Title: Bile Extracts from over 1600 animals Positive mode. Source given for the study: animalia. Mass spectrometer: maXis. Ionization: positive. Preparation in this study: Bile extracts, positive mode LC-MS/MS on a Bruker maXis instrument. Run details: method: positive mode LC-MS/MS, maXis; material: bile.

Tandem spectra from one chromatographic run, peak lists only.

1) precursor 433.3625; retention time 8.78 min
# M/Z	INTENSITY
158.897	4.9
158.969	18.1
159.967	3.2
161.142	3.4
176.119	3.9
182.901	3.4
184.890	14.9
226.947	8.9
252.881	4.3
321.247	3.7
322.238	3.5
370.264	4.7
431.338	3.4
433.366	100.0

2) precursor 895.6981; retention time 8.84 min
# M/Z	INTENSITY
176.071	2.3
200.956	3.8
216.932	2.4
226.950	7.5
352.903	3.0
433.366	2.9
447.340	4.0
448.342	2.5
449.357	100.0
450.360	25.6
451.368	5.4
469.254	3.0
469.328	24.1
470.330	4.0
487.379	5.9
488.386	2.6

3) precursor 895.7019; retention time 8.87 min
# M/Z	INTENSITY
157.115	2.9
158.898	3.1
158.964	7.6
200.953	7.7
214.109	2.6
226.952	15.5
244.990	3.3
294.939	3.0
385.293	3.0
413.234	4.0
422.867	3.9
427.349	2.6
433.362	5.8
437.348	3.2
445.360	3.3
447.337	6.4
447.378	7.0
448.331	2.7
449.359	100.0
450.363	13.4
451.313	4.1
451.360	7.3
469.242	5.2
469.285	5.6
469.329	34.5
470.322	10.2
471.343	5.4
487.299	4.7
487.378	16.6
488.369	3.9
488.844	3.4
553.379	2.7
556.862	3.2
892.661	3.9
893.448	3.7
893.566	3.2

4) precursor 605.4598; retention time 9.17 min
# M/Z	INTENSITY
124.084	5.7
174.995	4.6
200.953	100.0
226.947	7.8
241.070	4.7
285.222	13.1
302.843	5.0
312.166	4.9
320.191	5.0
321.180	5.7
321.237	7.0
323.241	5.7
336.924	6.6
436.882	5.4
470.332	4.6
540.432	4.8
603.432	7.6
603.479	11.9
605.465	41.0

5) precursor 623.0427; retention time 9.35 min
# M/Z	INTENSITY
158.963	40.7
173.078	13.5
213.172	13.3
216.925	62.4
226.952	53.0
248.966	12.8
285.953	13.9
289.943	20.4
292.933	15.9
311.294	27.6
311.340	13.8
312.291	13.1
331.953	20.6
340.242	16.0
340.351	16.7
351.957	15.6
352.902	14.6
391.960	16.0
393.965	25.9
413.976	15.2
414.944	13.5
415.973	14.1
416.946	18.2
455.943	17.2
455.984	27.9
457.995	15.7
475.999	43.4
477.992	44.4
478.984	22.9
480.302	14.4
496.008	23.7
539.996	100.0
541.013	22.1
558.018	53.0
621.440	15.6
623.038	97.0

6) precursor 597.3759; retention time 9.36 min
# M/Z	INTENSITY
95.085	4.6
115.115	4.0
125.052	4.4
148.932	4.0
158.964	16.7
190.926	9.3
192.921	5.2
199.891	5.1
200.951	41.8
216.923	4.6
226.950	32.6
269.227	4.1
283.261	7.0
299.209	7.3
311.200	13.5
312.190	5.5
312.323	5.7
339.173	5.1
353.195	4.3
420.770	4.2
525.343	14.8
525.430	100.0
526.360	11.2
526.420	37.8
527.404	4.0
527.449	6.2
559.398	5.5
561.410	17.2
562.432	4.0
563.403	4.5
594.390	4.3
594.560	5.9
595.399	6.9
595.438	14.6

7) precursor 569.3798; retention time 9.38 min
# M/Z	INTENSITY
158.941	7.0
158.965	75.0
168.128	4.3
184.877	10.0
200.947	7.9
226.901	4.7
226.949	100.0
227.961	5.2
284.295	9.5
294.921	5.0
312.329	6.8
345.134	9.4
457.244	15.1
457.308	10.8
458.248	6.6
567.403	6.3
567.455	4.3
569.387	29.9

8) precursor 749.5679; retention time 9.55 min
# M/Z	INTENSITY
135.003	2.6
158.967	7.2
160.953	2.8
190.925	3.2
200.923	2.8
200.955	16.3
201.962	5.6
216.913	10.8
226.947	6.9
247.157	2.9
259.012	2.9
270.976	5.8
321.179	3.5
326.194	2.7
336.910	4.4
337.183	9.4
339.199	11.2
349.235	2.8
395.168	2.8
413.259	3.3
433.360	9.5
434.378	7.6
451.358	2.8
551.896	2.6
746.500	4.5
746.570	6.4
747.555	59.3
749.564	100.0

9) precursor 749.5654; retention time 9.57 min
# M/Z	INTENSITY
135.002	10.1
158.963	5.8
162.047	3.1
184.075	5.6
200.950	6.2
201.952	7.3
216.868	2.9
216.926	10.0
218.923	6.0
226.953	10.9
245.102	2.9
252.880	4.8
270.977	11.4
337.143	2.9
339.200	5.1
340.197	3.4
352.904	3.6
386.833	3.7
388.856	4.2
433.303	3.0
433.354	12.4
434.373	5.3
446.883	3.5
451.282	3.5
451.354	3.2
474.927	2.8
478.873	3.8
709.388	3.4
746.551	3.6
747.550	31.8
749.569	100.0

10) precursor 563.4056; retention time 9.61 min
# M/Z	INTENSITY
125.084	5.6
142.942	6.7
158.966	47.9
191.110	7.3
195.062	7.3
196.070	8.8
196.097	14.1
226.952	100.0
237.110	7.7
280.195	5.6
286.220	5.1
360.204	5.3
524.996	5.3
560.465	5.9
560.519	8.4
561.284	6.4
561.410	16.9

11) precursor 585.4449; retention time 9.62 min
# M/Z	INTENSITY
134.993	8.3
135.009	11.5
158.967	14.2
176.027	5.3
176.074	7.4
184.892	5.6
190.932	7.2
200.949	9.4
226.955	12.7
244.981	11.3
318.182	5.6
401.292	5.4
485.381	4.7
529.379	12.3
530.343	4.8
530.393	7.2
583.338	5.1
583.400	7.8
585.452	100.0

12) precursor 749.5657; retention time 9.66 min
# M/Z	INTENSITY
135.002	37.5
158.922	19.6
158.965	45.2
171.012	22.7
174.960	24.2
200.955	64.8
201.966	21.6
216.925	76.2
218.910	19.3
226.957	100.0
228.957	22.7
270.977	19.0
273.087	19.0
281.167	28.1
317.214	22.7
336.920	23.9
337.173	24.7
388.854	21.3
404.893	21.3
410.858	30.7
413.263	40.4
433.365	77.6
746.551	32.4
747.436	33.5
747.488	29.0
747.545	77.9
747.609	54.3

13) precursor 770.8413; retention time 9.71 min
# M/Z	INTENSITY
158.966	15.9
187.107	2.5
226.951	100.0
228.949	3.4
292.942	3.1
294.936	3.2
362.865	3.3
362.926	14.5
430.911	3.8
469.282	3.4
701.187	2.1
767.599	2.2
768.531	2.4

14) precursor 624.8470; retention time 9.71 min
# M/Z	INTENSITY
158.965	8.1
168.007	3.6
200.954	4.5
216.924	13.2
218.924	3.6
226.951	17.1
258.118	2.5
290.922	2.2
311.229	2.5
311.286	5.9
331.951	6.0
340.356	6.1
343.189	3.2
345.223	2.2
347.186	3.3
351.931	2.4
352.897	2.6
352.941	2.9
393.966	4.8
413.971	2.3
455.989	2.6
476.004	2.6
477.989	12.9
478.970	2.6
493.999	2.2
540.010	12.2
540.925	2.4
540.999	3.1
558.026	5.6
559.980	2.3
621.500	2.7
621.872	3.3
622.026	100.0
622.466	4.2
622.970	5.7
623.043	12.7

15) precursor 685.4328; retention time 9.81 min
# M/Z	INTENSITY
685.155	0.6
685.432	100.0

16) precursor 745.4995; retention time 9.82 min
# M/Z	INTENSITY
135.007	4.1
167.065	4.4
190.959	4.0
200.953	100.0
215.058	4.4
226.909	5.0
226.949	18.5
227.951	4.9
229.079	4.3
254.990	4.7
270.973	11.3
336.921	17.1
378.140	4.3
404.916	4.4
541.400	5.1
550.486	4.3
607.489	7.2
669.434	4.0
685.283	6.3
685.376	4.1
685.420	11.6
686.407	4.3
686.439	6.8
742.508	4.1
743.514	6.2

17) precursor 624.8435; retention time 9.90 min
# M/Z	INTENSITY
113.087	2.5
154.015	2.5
158.968	7.8
169.960	2.2
191.954	2.3
200.952	5.6
216.919	15.9
217.077	2.5
218.919	5.5
223.037	2.2
226.953	13.2
289.949	2.6
311.285	2.1
311.315	2.2
331.961	2.2
336.925	2.3
340.365	2.5
352.958	2.6
354.896	2.3
371.972	3.2
393.946	3.5
413.959	4.6
416.963	2.2
455.972	4.1
455.997	5.0
476.009	2.5
477.981	6.1
540.002	17.3
558.024	6.8
558.982	2.3
589.452	2.2
621.518	2.6
621.892	7.6
622.031	100.0
622.882	2.8
623.037	18.4

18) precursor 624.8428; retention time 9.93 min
# M/Z	INTENSITY
150.927	3.3
158.939	3.2
158.966	17.7
200.928	4.2
200.950	4.7
206.975	3.2
216.922	27.3
218.923	7.6
226.895	4.8
226.951	39.8
259.199	3.4
289.935	4.6
331.928	3.9
331.960	4.3
351.960	4.1
352.944	4.9
371.972	3.6
393.972	5.1
395.969	3.6
413.968	4.4
455.998	5.5
475.997	5.5
477.943	5.6
477.989	5.8
491.021	3.2
539.960	5.6
540.004	14.0
541.014	7.6
558.022	6.9
559.028	3.8
559.477	3.3
559.524	3.7
621.903	8.8
622.032	100.0
622.473	4.5
623.031	25.8

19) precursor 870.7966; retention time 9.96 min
# M/Z	INTENSITY
134.015	5.9
158.962	16.7
200.956	12.6
218.918	9.1
226.953	100.0
270.974	11.5
294.933	10.7
312.033	5.4
321.243	5.3
327.958	5.1
328.774	6.0
336.929	7.1
362.890	13.8
362.915	17.9
394.883	26.5
396.886	5.4
430.853	7.0
430.894	9.5
431.905	6.2
462.893	7.0
557.873	5.6
585.225	5.8
691.521	5.2
799.501	5.7
868.569	5.1

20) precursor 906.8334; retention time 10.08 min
# M/Z	INTENSITY
136.052	2.4
158.967	9.8
200.957	4.1
216.897	3.1
226.951	100.0
227.954	3.9
294.932	8.9
336.912	2.6
362.925	23.9
363.936	2.7
395.342	2.2
404.894	2.6
430.911	24.6
431.914	2.1
498.844	2.4
498.891	7.6
566.892	3.8
634.861	2.1
685.417	2.2
771.572	2.1
774.817	2.4
841.753	2.5

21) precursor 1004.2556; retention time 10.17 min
# M/Z	INTENSITY
158.962	9.2
216.926	5.8
226.952	50.5
271.988	4.5
280.995	4.0
336.923	4.4
349.095	3.5
352.889	4.7
355.063	8.2
357.087	4.1
362.928	18.1
380.971	3.6
394.876	5.0
430.852	4.5
430.911	11.2
432.930	4.1
462.847	4.0
464.855	4.5
488.325	3.6
661.515	3.9
664.982	3.7
743.447	3.9
778.641	3.9
800.516	3.5
866.646	4.6
982.587	3.5
1004.256	100.0

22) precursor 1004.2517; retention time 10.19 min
# M/Z	INTENSITY
158.966	16.1
159.965	4.2
200.955	6.3
226.910	4.1
226.951	41.7
256.947	5.0
265.962	3.9
268.944	4.2
270.981	11.4
294.929	5.8
321.301	4.2
326.901	3.9
336.926	4.9
336.960	3.8
356.071	4.1
362.858	4.1
362.919	31.7
378.926	5.7
395.900	4.3
420.884	6.1
421.902	3.9
430.087	5.0
430.850	4.2
430.914	11.8
464.919	4.9
566.856	4.1
733.563	5.0
1002.668	5.7
1004.250	100.0

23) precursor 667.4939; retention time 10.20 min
# M/Z	INTENSITY
135.007	11.6
156.993	6.5
158.963	43.7
189.018	10.1
190.925	9.5
200.949	30.6
226.949	66.0
227.956	5.9
233.093	5.4
270.977	5.9
281.168	5.8
299.132	8.0
300.891	7.0
301.138	18.8
302.143	6.5
342.916	7.2
362.935	7.7
407.333	6.4
411.244	12.4
555.380	9.7
664.515	7.2
665.476	6.8
665.518	6.3
667.490	100.0

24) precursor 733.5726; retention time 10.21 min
# M/Z	INTENSITY
120.989	5.8
158.967	23.6
190.919	5.7
195.104	6.2
200.955	26.6
226.951	100.0
283.000	5.1
294.936	7.2
311.835	4.9
326.902	7.4
328.893	7.3
336.925	8.2
339.201	4.9
362.940	5.7
433.362	9.5
434.334	5.2
597.484	5.4
642.053	4.9
667.468	6.5
731.556	11.3
733.582	41.6

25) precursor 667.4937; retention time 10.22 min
# M/Z	INTENSITY
135.003	5.9
158.965	20.9
189.018	8.5
190.011	4.6
200.953	7.9
204.076	4.7
226.907	7.9
226.953	67.4
268.972	3.7
299.116	9.6
301.141	6.7
303.080	16.1
303.151	6.3
311.289	4.4
324.892	5.3
326.887	4.0
327.230	4.0
328.906	4.2
411.163	4.7
411.228	15.8
411.253	21.5
412.254	10.5
433.168	8.5
465.416	4.3
486.366	4.1
526.578	3.8
555.364	23.2
556.378	4.7
601.044	3.7
622.020	5.1
665.555	4.2
667.493	100.0

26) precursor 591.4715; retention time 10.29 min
# M/Z	INTENSITY
133.975	6.8
135.007	8.8
158.965	7.4
184.871	5.3
216.923	5.5
226.952	13.2
249.918	5.6
316.835	5.4
524.918	5.4
551.436	5.4
588.503	5.3
589.394	6.9
591.473	100.0

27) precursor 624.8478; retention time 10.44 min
# M/Z	INTENSITY
149.040	3.3
158.962	5.8
176.031	2.7
189.971	3.6
200.950	3.6
216.922	28.2
217.020	3.0
226.955	25.9
252.971	2.7
286.045	3.3
286.996	3.3
291.950	3.6
329.949	3.0
332.954	5.5
333.951	2.8
349.964	3.7
393.942	3.8
415.981	5.7
455.974	6.8
456.991	3.3
457.975	3.2
475.987	7.1
477.998	11.6
493.999	3.3
540.006	13.8
541.008	6.6
558.006	4.5
558.995	3.3
621.849	6.4
621.891	4.0
621.944	9.6
622.029	100.0
623.014	20.7

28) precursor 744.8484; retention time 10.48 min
# M/Z	INTENSITY
135.003	12.5
158.962	14.3
200.951	100.0
201.949	3.7
223.126	4.2
226.949	18.4
270.979	23.6
321.153	4.5
335.192	3.6
336.922	30.1
337.921	5.8
362.916	3.9
403.040	3.7
404.916	7.1
489.325	5.5
515.893	3.7
595.118	3.6
677.437	3.6
677.542	4.1

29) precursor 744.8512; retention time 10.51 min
# M/Z	INTENSITY
135.002	10.9
158.963	8.5
195.098	4.5
200.901	7.5
200.954	100.0
201.955	6.5
223.133	4.4
226.946	14.7
265.955	11.9
270.973	24.1
336.925	25.9
404.916	5.8
455.984	4.4
460.867	4.8
485.240	6.3
487.339	6.5
494.374	4.7
705.542	4.6
742.543	6.2

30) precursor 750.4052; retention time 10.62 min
# M/Z	INTENSITY
135.001	6.4
158.964	14.4
200.957	11.0
226.948	11.3
230.961	5.3
270.967	12.6
322.178	4.6
343.220	6.1
362.870	4.7
381.043	5.0
411.032	5.1
414.278	4.8
697.270	6.3
709.377	100.0
710.201	5.2
710.295	6.2
710.379	52.2
711.247	4.8
711.376	68.5
712.378	18.8
713.344	5.3
713.391	9.3
747.635	4.7

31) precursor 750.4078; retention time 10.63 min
# M/Z	INTENSITY
158.964	4.5
180.906	4.3
184.078	5.8
200.950	9.1
216.920	6.1
226.950	23.2
270.976	7.5
277.028	5.1
285.117	5.6
311.929	5.3
340.918	5.2
341.163	4.2
632.454	4.9
709.240	8.9
709.375	100.0
710.300	4.4
710.375	51.3
711.290	6.0
711.388	37.3
712.377	16.9
713.332	6.5
747.597	5.1

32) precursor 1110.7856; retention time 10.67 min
# M/Z	INTENSITY
158.965	10.1
226.950	100.0
227.957	10.4
279.853	6.1
294.932	21.0
336.943	5.3
362.922	34.0
363.937	7.1
394.866	5.6
430.922	55.2
431.883	6.6
498.902	26.9
499.883	6.4
566.888	14.9
567.894	7.9
634.877	17.3
640.143	5.3
702.814	6.3
702.866	12.3
770.739	6.8
838.867	6.3

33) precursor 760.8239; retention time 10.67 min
# M/Z	INTENSITY
158.960	14.1
189.107	4.7
200.950	8.8
216.919	22.1
218.895	5.8
218.918	8.7
226.876	4.4
226.952	100.0
270.971	8.3
284.911	6.4
294.945	5.1
308.966	5.9
336.893	6.1
336.914	7.6
352.883	8.4
362.920	5.0
388.859	5.1
420.888	10.4
437.004	4.8
475.254	4.5
507.380	4.5
629.269	5.9
757.585	6.8

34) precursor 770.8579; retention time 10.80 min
# M/Z	INTENSITY
158.964	17.7
226.952	100.0
227.956	2.9
294.931	5.4
362.928	11.9
430.886	4.3
430.917	5.4

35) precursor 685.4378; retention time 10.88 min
# M/Z	INTENSITY
158.936	6.2
158.961	6.9
200.956	9.9
226.952	22.8
276.951	5.5
329.254	5.8
411.043	5.8
619.518	8.2
685.433	100.0

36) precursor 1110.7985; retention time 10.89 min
# M/Z	INTENSITY
158.965	19.5
226.952	100.0
270.982	5.0
309.228	4.7
362.914	29.1
363.922	5.1
409.929	5.0
430.911	60.8
467.222	4.6
498.904	32.1
500.918	6.9
566.890	19.3
577.265	4.9
634.886	10.9
702.819	11.1
702.883	7.0
705.284	5.5
770.578	5.2
770.858	5.8
837.668	5.6

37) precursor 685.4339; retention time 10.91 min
# M/Z	INTENSITY
95.085	5.9
158.964	5.5
192.040	5.0
226.943	4.8
345.195	5.6
683.558	7.0
685.432	100.0

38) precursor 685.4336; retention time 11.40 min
# M/Z	INTENSITY
226.955	14.8
243.937	6.9
343.191	4.7
344.145	4.7
411.097	5.1
427.182	4.7
479.337	5.3
616.997	5.3
682.553	5.6
685.434	100.0

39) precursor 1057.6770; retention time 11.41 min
# M/Z	INTENSITY
158.930	7.7
158.964	40.6
159.954	6.8
160.958	5.5
226.953	100.0
227.956	11.5
238.960	5.4
239.240	6.0
258.140	5.7
312.988	7.8
336.912	9.6
340.022	5.9
362.922	22.8
447.908	5.7
515.894	5.5
827.758	5.4
853.729	9.4

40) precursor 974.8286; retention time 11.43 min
# M/Z	INTENSITY
158.967	4.7
226.952	100.0
227.967	3.5
236.923	3.8
294.909	7.7
294.934	16.0
298.021	5.6
362.927	41.4
430.912	36.0
431.897	3.5
498.879	10.2
498.906	10.3
499.861	3.7
566.825	4.6
566.887	9.4
566.956	3.4
568.909	3.9
634.864	7.8
634.911	5.0
702.859	4.2
770.864	3.5
837.606	3.8
839.648	3.6
841.385	3.5
907.677	3.8
907.785	4.5
